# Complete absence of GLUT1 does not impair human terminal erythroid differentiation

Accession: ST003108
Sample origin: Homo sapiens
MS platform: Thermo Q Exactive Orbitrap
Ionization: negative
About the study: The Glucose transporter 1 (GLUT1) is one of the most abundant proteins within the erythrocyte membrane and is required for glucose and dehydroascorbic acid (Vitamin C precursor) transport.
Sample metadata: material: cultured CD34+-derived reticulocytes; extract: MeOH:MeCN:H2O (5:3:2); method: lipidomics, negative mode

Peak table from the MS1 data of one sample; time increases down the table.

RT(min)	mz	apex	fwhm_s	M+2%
0.63	164.8944	5.6e4	38	-
0.63	367.1293	2.6e4	4	-
0.63	207.1384	1.6e4	4	-
0.63	144.0556	1.6e4	9	-
0.63	295.1553	1.4e4	2	-
0.63	227.1286	1.4e4	5	-
0.63	347.0398	1.3e4	6	-
0.64	251.1288	1.7e4	7	-
0.64	409.0959	1.4e4	2	-
0.64	181.0974	7.0e4	77	-
0.64	158.8920	4.8e4	39	-
0.64	392.1773	2.4e4	3	-
0.64	1176.1778	1.6e4	6	-
0.64	132.9222	1.5e4	2	-
0.64	220.1462	1.5e4	8	-
0.64	202.1078	1.4e4	9	-
0.64	241.1192	1.4e4	3	-
0.65	162.8924	1.2e5	45	-
0.65	200.9030	2.2e4	39	-
0.65	234.1578	1.5e4	7	-
0.66	229.1441	1.8e4	20	-
0.66	237.1035	1.7e4	8	-
0.67	201.9037	4.2e4	34	-
0.67	196.0972	1.4e4	8	-
0.67	263.1515	1.3e4	3	-
0.67	235.1197	1.6e4	9	-
0.67	240.0587	1.5e4	3	-
0.67	261.1355	1.2e4	6	-
0.68	178.9773	3.0e4	41	-
0.68	312.9728	1.7e4	2	-
0.68	174.9332	1.5e4	5	-
0.68	202.9869	1.3e4	6	-
0.69	268.9831	3.4e4	5	-
0.69	213.1128	1.5e4	4	-
0.69	307.1139	1.7e5	3	-
0.69	309.2047	1.7e5	3	-
0.69	201.0656	1.5e5	3	-
0.69	285.1193	1.4e5	4	14
0.69	389.1169	6.1e4	3	-
0.69	203.0626	5.4e4	3	-
